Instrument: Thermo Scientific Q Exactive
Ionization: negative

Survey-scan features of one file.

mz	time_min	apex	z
344.958	14.11	1.0e6	-
278.986	14.14	2.4e6	1
186.038	14.14	1.8e6	1
426.022	14.14	1.3e6	-
200.054	14.14	1.1e6	-
500.976	14.14	1.0e6	-
360.989	14.15	3.5e6	1
116.071	14.15	1.6e6	-
333.059	14.15	1.4e6	-
508.964	14.15	1.1e6	1
426.961	14.15	1.1e6	-
448.004	14.15	9.0e5	-
320.997	14.17	1.4e7	1
403.000	14.17	1.3e7	1
246.981	14.17	2.4e6	1
328.984	14.17	2.3e6	1
442.992	14.17	2.2e6	1
346.019	14.17	1.4e6	-
524.994	14.17	9.7e5	-
99.006	14.18	6.7e6	1
590.967	14.18	1.6e6	1
672.969	14.18	1.3e6	1
486.006	14.18	1.1e6	-
116.972	14.20	3.7e6	-
118.969	14.20	1.2e6	-
300.001	14.20	8.8e5	2
263.012	14.22	1.2e7	1
181.009	14.22	1.0e7	1
649.008	14.22	3.1e6	1
754.973	14.22	1.1e6	-
345.015	14.24	1.5e7	-
485.002	14.24	7.9e6	-
427.018	14.24	7.6e6	-
567.006	14.24	5.0e6	1
410.987	14.24	4.6e6	1
509.021	14.24	4.2e6	-
492.990	14.24	4.2e6	-
731.011	14.24	2.2e6	-
813.015	14.26	9.7e5	-
141.073	14.27	9.0e5	-
116.972	14.33	3.1e6	-
655.108	14.33	2.1e6	1
759.093	14.33	1.4e6	1
631.955	14.33	1.3e6	-
841.096	14.33	1.0e6	-
505.988	14.33	9.0e5	-
677.090	14.35	2.4e6	1
305.068	14.35	2.1e6	2
633.125	14.35	2.0e6	1
527.970	14.35	1.7e6	-
304.849	14.35	1.6e6	-
549.951	14.35	1.6e6	-
222.911	14.35	1.4e6	1
611.144	14.35	1.4e6	1
327.050	14.35	1.3e6	2
316.059	14.35	1.3e6	2
368.052	14.35	1.2e6	2
462.937	14.35	1.2e6	-
386.777	14.35	1.1e6	1
96.969	14.38	4.3e7	-
298.931	14.38	2.6e6	-
282.957	14.40	3.3e7	1
178.972	14.40	3.2e7	1
260.975	14.40	2.0e7	1
78.959	14.40	1.4e7	-
342.978	14.40	4.6e6	1
632.951	14.40	3.0e6	-
380.934	14.40	2.4e6	-
550.949	14.40	1.9e6	-
402.916	14.40	1.6e6	-
484.919	14.40	1.6e6	-
216.928	14.40	1.5e6	-
342.895	14.40	1.5e6	-
468.946	14.40	1.5e6	-
320.913	14.40	1.2e6	-
621.960	14.40	1.2e6	-
752.910	14.40	1.0e6	-
498.956	14.40	1.0e6	-
364.960	14.42	2.5e7	1
446.963	14.42	1.6e7	1
528.966	14.42	1.1e7	-
200.954	14.42	3.8e6	-
588.904	14.42	2.0e6	-
670.907	14.42	1.6e6	1
424.898	14.42	1.5e6	-
539.957	14.42	1.2e6	-
796.960	14.45	3.3e6	1
223.127	14.45	1.8e6	-
506.900	14.45	1.6e6	-
644.974	14.45	1.6e6	-
580.958	14.45	1.3e6	-
673.952	14.45	1.2e6	-
610.969	14.47	7.4e6	1
685.975	14.47	1.8e6	1
774.975	14.47	1.6e6	-
960.964	14.47	1.3e6	1
242.965	14.47	9.4e5	-
714.954	14.49	4.4e6	1
692.973	14.49	4.2e6	-
529.969	14.49	1.3e6	1
